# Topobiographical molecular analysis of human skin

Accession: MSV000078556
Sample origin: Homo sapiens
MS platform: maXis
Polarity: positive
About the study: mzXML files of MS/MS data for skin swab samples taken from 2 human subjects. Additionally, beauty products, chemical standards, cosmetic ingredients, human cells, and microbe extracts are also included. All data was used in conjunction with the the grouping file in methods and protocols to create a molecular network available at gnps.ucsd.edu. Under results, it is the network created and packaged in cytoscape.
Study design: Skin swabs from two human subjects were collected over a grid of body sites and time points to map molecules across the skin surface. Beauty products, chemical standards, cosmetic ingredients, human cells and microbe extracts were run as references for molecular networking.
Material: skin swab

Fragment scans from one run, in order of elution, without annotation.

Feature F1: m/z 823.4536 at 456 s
strong (>30%): 823.444
medium (5-30%): 479.332 691.364 703.497 704.506 705.484 721.500 722.511 723.518 743.552

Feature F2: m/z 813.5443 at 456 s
strong (>30%): 716.552 721.505
medium (5-30%): 148.086 174.126 339.285 441.225 497.368 717.553 718.567 722.516

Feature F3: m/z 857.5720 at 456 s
strong (>30%): 760.578 761.583 765.534
medium (5-30%): 173.115 441.227 442.223 762.576 766.526 845.486 853.600

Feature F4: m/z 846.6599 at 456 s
strong (>30%): 115.110 846.650
medium (5-30%): 173.152 231.192 339.283 419.243 423.324 721.509 722.513 765.528

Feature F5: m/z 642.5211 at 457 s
strong (>30%): 625.490 626.491 642.512
medium (5-30%): 133.088 221.134 243.151 343.322 415.249 636.955 637.448

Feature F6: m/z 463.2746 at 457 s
strong (>30%): 339.284 383.313
medium (5-30%): 239.143 340.285 384.317 385.315 386.316 419.239 463.277

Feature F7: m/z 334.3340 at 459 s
strong (>30%): 105.032 149.059 150.064 257.257 295.175 313.077 317.312 331.220
medium (5-30%): 313.200 332.210

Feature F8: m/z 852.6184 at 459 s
strong (>30%): 852.612
medium (5-30%): 339.286 419.240 441.225 752.507 757.512 848.658 849.656 850.663
weak (<5%): 373.263

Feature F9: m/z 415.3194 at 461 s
strong (>30%): 117.090 317.305 397.259
medium (5-30%): 107.070 115.113 175.131 233.175 318.305 334.326 339.288

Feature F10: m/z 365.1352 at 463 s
strong (>30%): 365.135
medium (5-30%): 169.195
weak (<5%): 135.104 137.099 151.102 153.098 266.198 322.304 346.214

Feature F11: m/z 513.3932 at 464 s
strong (>30%): 133.083 504.870 505.368
medium (5-30%): 377.194 448.294 455.305 502.872 503.313 505.873 511.330

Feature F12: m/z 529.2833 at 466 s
strong (>30%): 529.276
weak (<5%): 123.044 142.938 167.063 295.148 301.167 397.268 425.323 426.326 527.338

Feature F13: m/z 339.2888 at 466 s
strong (>30%): 337.104 339.286
medium (5-30%): 128.987 141.989 163.071 185.008 227.054 297.137 320.327
weak (<5%): 321.207

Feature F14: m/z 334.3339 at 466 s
strong (>30%): 107.069 149.058
medium (5-30%): 106.031 108.072 115.036 150.057 167.143 317.301 318.303 319.284

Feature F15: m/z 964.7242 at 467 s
strong (>30%): 964.714
medium (5-30%): 131.075 147.080 231.153 309.282 311.240 353.212 867.571 947.695 948.732

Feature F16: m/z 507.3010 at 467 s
strong (>30%): 427.336 428.339
medium (5-30%): 195.118 281.176 383.308 384.324 406.361 463.271 487.841 505.350

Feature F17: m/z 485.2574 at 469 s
strong (>30%): 485.250
medium (5-30%): 195.122 483.379
weak (<5%): 171.099 196.129 361.333 405.378 406.397 482.362 483.468

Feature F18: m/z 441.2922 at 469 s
strong (>30%): 133.085 151.096 361.330
medium (5-30%): 152.099 211.241 233.174 299.289 300.291 362.333
weak (<5%): 163.144

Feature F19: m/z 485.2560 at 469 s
strong (>30%): 485.251
medium (5-30%): 142.940 483.377
weak (<5%): 141.118 201.135 210.112 216.187 261.146 279.199 406.383

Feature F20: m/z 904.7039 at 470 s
strong (>30%): 904.693
medium (5-30%): 173.154 289.234 383.313 463.269 485.254 486.247
weak (<5%): 175.128 384.315 887.667

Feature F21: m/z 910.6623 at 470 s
strong (>30%): 910.651
medium (5-30%): 378.358 485.253 906.702 907.697
weak (<5%): 234.179 486.254 516.200 889.672 907.626

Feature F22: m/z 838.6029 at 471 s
strong (>30%): 485.250 838.591
medium (5-30%): 177.108 305.191 383.322 479.244 817.616 834.648 835.645 836.650

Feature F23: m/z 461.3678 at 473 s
strong (>30%): 361.331 362.334 383.312 452.850 455.327
medium (5-30%): 173.153 243.174 379.362 384.314 455.829

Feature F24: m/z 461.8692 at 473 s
strong (>30%): 115.110 173.152 231.193 383.313 452.845 455.326 455.823
medium (5-30%): 117.090 214.154 453.349

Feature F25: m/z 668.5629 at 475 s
strong (>30%): 145.121 289.236
medium (5-30%): 146.125 217.179 290.239 361.293 433.351 649.519 650.523 666.549

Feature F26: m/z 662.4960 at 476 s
strong (>30%): 662.488
medium (5-30%): 145.121 217.179 289.237 649.519 658.536 659.537
weak (<5%): 641.503 642.513 660.553

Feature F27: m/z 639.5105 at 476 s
strong (>30%): 97.101 133.085 177.108 221.140 269.277 313.307 315.311 357.336 415.254 515.391

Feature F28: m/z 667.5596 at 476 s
strong (>30%): 145.121
medium (5-30%): 146.122 217.179 289.235 290.236 362.296 450.414 529.275 649.521 650.544

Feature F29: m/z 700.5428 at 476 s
strong (>30%): 133.084 205.139 263.190 337.104 358.337 401.207 603.442 683.529 684.539 686.550

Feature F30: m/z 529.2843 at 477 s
strong (>30%): 142.938 405.359 450.413 451.417
medium (5-30%): 105.071 107.010 239.151 247.198 425.320 452.418

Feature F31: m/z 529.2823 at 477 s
strong (>30%): 529.276
medium (5-30%): 450.415
weak (<5%): 175.132 177.050 177.109 239.147 405.358 406.366 425.333 451.417

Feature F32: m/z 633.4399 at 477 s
strong (>30%): 633.435
medium (5-30%): 204.155 309.300 477.341 554.454 630.467 631.480 631.565
weak (<5%): 276.178 343.313

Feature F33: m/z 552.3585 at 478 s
strong (>30%): 133.085 427.340
medium (5-30%): 314.311 327.199 328.202 357.335 428.346 471.366 472.362 507.291

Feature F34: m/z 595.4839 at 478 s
strong (>30%): 133.084 177.111 221.138 313.306 515.392 541.227 551.449 595.480
medium (5-30%): 265.164 357.335

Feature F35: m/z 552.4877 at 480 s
strong (>30%): 552.483
medium (5-30%): 133.085 177.110 283.173 327.198 427.338 471.366 507.424 508.427
weak (<5%): 472.361

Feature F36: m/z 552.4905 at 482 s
strong (>30%): 471.364 472.365
medium (5-30%): 133.090 136.114 313.313 359.102 427.333 471.448 473.375 550.380

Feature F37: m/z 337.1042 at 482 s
strong (>30%): 337.104
medium (5-30%): 133.099 187.153 196.144 299.260
weak (<5%): 335.185

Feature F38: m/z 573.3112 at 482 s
strong (>30%): 142.117 142.936 271.155 317.239 425.317 449.326 449.376 494.440 495.437 553.448

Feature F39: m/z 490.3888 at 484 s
strong (>30%): 115.111 173.152 481.869 482.372 484.347 484.852
medium (5-30%): 117.089 214.156 269.721 299.235

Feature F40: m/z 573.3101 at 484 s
strong (>30%): 573.302
medium (5-30%): 131.047 142.939 265.098 494.439 495.442
weak (<5%): 143.071 223.078 241.109 291.225

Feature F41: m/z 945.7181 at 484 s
strong (>30%): 173.151 231.195 471.362 573.303
medium (5-30%): 115.112 175.133 289.237 453.347 472.369 574.309

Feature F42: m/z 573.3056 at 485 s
strong (>30%): 573.304
medium (5-30%): 131.004 142.938 177.111 283.174 354.293 493.342 493.406 494.438 495.437

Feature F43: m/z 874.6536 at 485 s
strong (>30%): 874.641
medium (5-30%): 115.113 237.052 289.240 311.296 312.299 337.098 573.297 672.863 870.628

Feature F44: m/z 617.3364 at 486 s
strong (>30%): 617.329
medium (5-30%): 142.942 265.106 449.327 494.422 497.374 513.374 537.361 538.465 539.465

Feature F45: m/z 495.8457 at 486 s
strong (>30%): 173.151 214.154 484.347 484.848 492.860 493.361 493.862 495.840
medium (5-30%): 115.111 485.351

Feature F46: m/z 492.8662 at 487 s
strong (>30%): 115.111 173.153 481.868 482.373 484.347 484.848 492.861
medium (5-30%): 214.153 272.196 490.384

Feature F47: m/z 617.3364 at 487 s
strong (>30%): 617.330
medium (5-30%): 239.087 497.382 498.380 538.463 539.471
weak (<5%): 142.937 195.056 514.380 537.370

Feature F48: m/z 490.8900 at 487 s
strong (>30%): 173.153 481.869 482.371 484.347
medium (5-30%): 115.111 214.156 231.192 243.177 484.849 490.884

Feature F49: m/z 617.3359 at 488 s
strong (>30%): 617.329
medium (5-30%): 497.379 538.467 539.467
weak (<5%): 142.936 239.085 265.098 513.369 537.375 540.473

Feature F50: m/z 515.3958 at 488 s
strong (>30%): 515.390
medium (5-30%): 165.093 167.066 177.089 212.096 216.131 217.079 232.127 512.398 513.346

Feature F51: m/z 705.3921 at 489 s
strong (>30%): 365.136 585.433 586.436 703.498
medium (5-30%): 133.085 243.118 283.107 541.403 582.487 617.322

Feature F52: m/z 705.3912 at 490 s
strong (>30%): 705.381
medium (5-30%): 365.135 582.505 585.437 586.441 601.428 703.499
weak (<5%): 587.435 617.317 694.976

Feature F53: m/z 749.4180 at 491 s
strong (>30%): 749.409
medium (5-30%): 173.152 214.156 231.195 243.175 287.143 298.731 463.365 629.462 630.459

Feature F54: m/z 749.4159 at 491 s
strong (>30%): 629.462 749.409
medium (5-30%): 173.153 175.132 231.193 241.192 243.175 298.737 630.468 648.470

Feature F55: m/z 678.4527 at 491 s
strong (>30%): 598.488
medium (5-30%): 337.103 365.133 581.462 582.480 599.489 600.491 603.445 673.003 673.474

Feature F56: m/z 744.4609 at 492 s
strong (>30%): 647.468 648.472
medium (5-30%): 173.151 629.462 649.471 663.440

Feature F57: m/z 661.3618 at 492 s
strong (>30%): 661.356
medium (5-30%): 239.090 541.406 542.410 581.403 581.457 582.489 659.486
weak (<5%): 142.938 650.970

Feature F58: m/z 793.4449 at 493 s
strong (>30%): 673.487 793.434
medium (5-30%): 227.204 674.494 691.494 692.493 693.499 694.503 705.390 706.390

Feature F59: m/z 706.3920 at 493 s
strong (>30%): 585.431 706.386
medium (5-30%): 239.085 283.111 405.299 586.437 587.440
weak (<5%): 309.125 365.137 601.425

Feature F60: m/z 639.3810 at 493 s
strong (>30%): 559.416 560.419
medium (5-30%): 235.152 561.416 625.496 628.955 629.447 631.432 637.471
weak (<5%): 562.424

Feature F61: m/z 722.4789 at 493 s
strong (>30%): 626.517 642.514 643.515
medium (5-30%): 133.085 585.437 598.483 625.488 627.520 644.520 647.470

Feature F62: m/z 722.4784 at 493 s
strong (>30%): 626.518 642.513 643.518
medium (5-30%): 625.490 627.519 644.520 647.469
weak (<5%): 585.428

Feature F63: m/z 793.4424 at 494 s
strong (>30%): 793.435
medium (5-30%): 673.484 674.487 675.493 691.498 692.498 693.502 791.578
weak (<5%): 227.199 670.542

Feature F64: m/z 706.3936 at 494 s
strong (>30%): 585.431 706.385
medium (5-30%): 142.937 195.057 239.086 265.102 541.406 586.433 587.440 625.483

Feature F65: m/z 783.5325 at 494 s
strong (>30%): 686.539 687.544 691.496
medium (5-30%): 198.098 686.639 688.549 692.500
weak (<5%): 647.483 669.521 708.461

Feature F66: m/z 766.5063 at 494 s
strong (>30%): 670.541 686.542 687.548 691.501
medium (5-30%): 629.455 642.505 669.509 671.546 688.544 705.382

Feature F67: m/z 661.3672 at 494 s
strong (>30%): 142.939 239.086 243.117 299.295 371.226 541.407 542.414 581.455 582.480 659.475

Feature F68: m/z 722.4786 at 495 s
strong (>30%): 642.514 643.518
medium (5-30%): 625.489 626.514 627.522 647.472 648.446
weak (<5%): 124.986 160.121 644.520

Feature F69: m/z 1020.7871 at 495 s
strong (>30%): 1020.778
medium (5-30%): 173.153 231.194
weak (<5%): 115.110 233.175 289.240 365.289 881.482 927.595 1003.751

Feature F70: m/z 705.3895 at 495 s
strong (>30%): 585.435 705.382
medium (5-30%): 239.084 309.189 365.137 586.435 587.428 601.432 625.486
weak (<5%): 309.130

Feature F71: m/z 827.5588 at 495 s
strong (>30%): 730.568 731.570 735.520
medium (5-30%): 213.007 224.897 707.465 732.578 736.517
weak (<5%): 251.077 266.163

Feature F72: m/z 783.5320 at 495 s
strong (>30%): 686.541 687.545 691.497
medium (5-30%): 280.182 295.687 417.307 688.543 692.497 707.480 769.603

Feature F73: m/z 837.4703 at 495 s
strong (>30%): 837.462
medium (5-30%): 717.512 718.518 736.528 737.535 835.611
weak (<5%): 629.453 719.526 735.518 749.403

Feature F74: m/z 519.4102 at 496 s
strong (>30%): 173.152 510.892 511.393 513.369 519.406
medium (5-30%): 231.195 269.717 298.738 511.896 513.871

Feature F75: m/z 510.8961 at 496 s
strong (>30%): 115.110 117.088 173.153 175.132 214.155 233.173 243.174 270.218 298.738 510.892

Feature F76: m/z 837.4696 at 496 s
strong (>30%): 837.460
medium (5-30%): 717.513 718.520 735.518 736.523 737.525
weak (<5%): 673.481 757.503 826.548 835.600

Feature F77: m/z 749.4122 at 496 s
strong (>30%): 749.410
medium (5-30%): 173.153 214.151 629.460 630.463 631.465 670.531
weak (<5%): 255.154 269.720 746.998

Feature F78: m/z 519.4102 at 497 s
strong (>30%): 173.152 510.891 511.391 513.367 519.405
medium (5-30%): 115.110 231.194 269.718 511.893 513.869

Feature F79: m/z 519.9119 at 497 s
strong (>30%): 173.152 510.890 511.391 511.894 513.368 519.906
medium (5-30%): 115.110 117.091 231.194 513.868

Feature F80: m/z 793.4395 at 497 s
strong (>30%): 793.433
medium (5-30%): 673.486 674.487 692.504 693.511 791.584
weak (<5%): 583.199 629.470 689.489 713.541

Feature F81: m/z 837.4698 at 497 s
strong (>30%): 837.460
medium (5-30%): 308.663 317.238 717.510 718.511 719.513 735.525 736.526 737.529 757.561

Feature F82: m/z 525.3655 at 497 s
strong (>30%): 513.368 513.871 514.370 521.881 522.382 522.885 525.364
medium (5-30%): 173.153 214.155 523.384

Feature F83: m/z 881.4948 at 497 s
strong (>30%): 881.488
medium (5-30%): 365.114 761.526 762.549 763.546 779.549 780.543 781.554 782.552 878.425

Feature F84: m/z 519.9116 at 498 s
strong (>30%): 173.152 510.891 511.391 513.367 519.905
medium (5-30%): 115.111 269.717 298.737 511.893 513.871

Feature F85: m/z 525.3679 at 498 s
strong (>30%): 521.883 522.382 522.886 525.361
medium (5-30%): 173.153 214.153 513.366 513.871 514.373 523.388

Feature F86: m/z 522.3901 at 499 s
strong (>30%): 173.152 510.890 511.392 511.893 513.369 513.871 519.405 519.905 522.384
medium (5-30%): 115.111

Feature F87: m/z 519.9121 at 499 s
strong (>30%): 173.152 510.891 511.392 513.368 519.905
medium (5-30%): 115.110 214.153 231.194 511.892 513.870

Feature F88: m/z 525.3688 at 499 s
strong (>30%): 513.868 514.370 521.882 522.383 522.884
medium (5-30%): 173.151 214.153 513.369 523.387 525.364

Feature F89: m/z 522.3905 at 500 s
strong (>30%): 173.153 510.890 511.391 513.368 513.869 519.404 519.905 522.385
medium (5-30%): 115.110 231.195

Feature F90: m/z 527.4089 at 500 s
strong (>30%): 524.359 524.862 527.402
medium (5-30%): 133.087 229.138 518.888 519.391 524.281 525.362 525.862

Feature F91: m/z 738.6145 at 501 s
strong (>30%): 145.122 217.180 289.237
medium (5-30%): 146.126 361.293 362.294 433.349 721.588 723.592 738.608

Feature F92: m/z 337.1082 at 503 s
strong (>30%): 94.063 135.010 195.110 319.246 335.188

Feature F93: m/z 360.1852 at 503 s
strong (>30%): 163.074
medium (5-30%): 92.055 105.032 106.034 162.908 164.085 229.123 236.987

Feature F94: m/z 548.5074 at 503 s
strong (>30%): 548.502
medium (5-30%): 173.151 185.136 214.153 269.720 282.271 289.232 300.290 301.283 343.306

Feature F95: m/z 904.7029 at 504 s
strong (>30%): 904.691
medium (5-30%): 360.939 520.809 525.269 787.466 799.957 887.653 888.673 889.088 902.170

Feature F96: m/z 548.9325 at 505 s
strong (>30%): 231.192 233.170 282.277 300.286 356.308 539.909 540.407 540.914 542.387 547.428

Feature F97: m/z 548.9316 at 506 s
strong (>30%): 173.153 539.910 540.413 542.389 542.895 548.926
medium (5-30%): 115.111 269.720 300.288 540.915

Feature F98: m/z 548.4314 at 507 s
strong (>30%): 539.911 540.414 548.425
medium (5-30%): 115.111 173.152 231.193 233.172 540.914 542.387 542.889

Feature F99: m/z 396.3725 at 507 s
strong (>30%): 105.068 111.116 133.100 145.098 147.114 159.115 189.168 275.269 393.294 396.369

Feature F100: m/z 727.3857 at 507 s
strong (>30%): 337.104 338.104
medium (5-30%): 94.075 243.089 251.182 296.186 339.109 413.269 418.258 643.711

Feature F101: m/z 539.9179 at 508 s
strong (>30%): 173.152 539.911
medium (5-30%): 115.111 117.090 175.131 231.193 233.173 243.175 269.717 298.736

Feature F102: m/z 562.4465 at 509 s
strong (>30%): 562.440
medium (5-30%): 117.090 173.151 553.937 554.424 554.926 558.888 559.384 559.892 560.352

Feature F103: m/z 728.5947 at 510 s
strong (>30%): 728.586
medium (5-30%): 133.088 177.107 221.138 337.102 341.340 459.290 711.557 712.566
weak (<5%): 209.122

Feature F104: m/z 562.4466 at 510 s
strong (>30%): 562.441
medium (5-30%): 117.092 185.132 347.276 554.932 559.390 559.867 560.345 560.398 560.893

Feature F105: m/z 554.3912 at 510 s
strong (>30%): 550.904 551.406 551.905 554.384
medium (5-30%): 173.152 214.155 243.174 542.393 542.891 552.407

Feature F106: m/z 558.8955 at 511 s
strong (>30%): 550.372 558.891
medium (5-30%): 115.110 173.152 231.193 539.912 550.885 551.374 553.929 554.433

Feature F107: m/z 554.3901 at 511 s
strong (>30%): 550.902 551.404 551.904 554.383
medium (5-30%): 173.153 214.154 542.386 542.890 543.393 552.407

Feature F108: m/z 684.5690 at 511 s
strong (>30%): 684.565
medium (5-30%): 102.061 121.038 299.253 313.207 340.728 657.504 667.537 668.538 669.547

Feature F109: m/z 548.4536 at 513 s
strong (>30%): 173.153 539.913 540.414
medium (5-30%): 115.112 117.090 231.193 269.720 540.914 542.390 542.894

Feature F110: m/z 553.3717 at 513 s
strong (>30%): 115.110 117.090 173.152 185.132 214.154 231.192 243.174
medium (5-30%): 174.157 175.128 272.194

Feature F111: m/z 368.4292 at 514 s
strong (>30%): 366.139
medium (5-30%): 119.085 129.991 173.131 268.263 303.139 307.181 321.139 365.137 366.266

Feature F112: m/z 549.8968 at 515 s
strong (>30%): 539.912 540.413 542.387
medium (5-30%): 115.111 117.089 173.152 540.918 542.890 547.412 549.895

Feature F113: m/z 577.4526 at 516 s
strong (>30%): 568.933 569.434 577.447
medium (5-30%): 157.134 173.150 233.173 298.737 337.098 569.931 570.433

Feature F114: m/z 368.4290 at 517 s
strong (>30%): 366.138
medium (5-30%): 90.975 127.036 129.052 141.109 153.053 209.024 243.215 244.103 326.335

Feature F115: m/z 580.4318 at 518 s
strong (>30%): 568.932 569.435 577.446 577.948 578.449 580.426
medium (5-30%): 173.153 569.931 571.411 571.908

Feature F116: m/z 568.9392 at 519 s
strong (>30%): 173.151 231.194 568.932
medium (5-30%): 115.111 117.090 233.174 269.717 298.740 327.762 405.321

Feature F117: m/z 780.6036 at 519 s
strong (>30%): 173.152 175.129 231.194 270.988 321.131 337.102 407.311 465.366 777.548 778.992

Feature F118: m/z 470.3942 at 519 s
strong (>30%): 470.389
medium (5-30%): 245.899 255.935 269.870 283.173 312.999 326.203 349.188 449.798 468.405
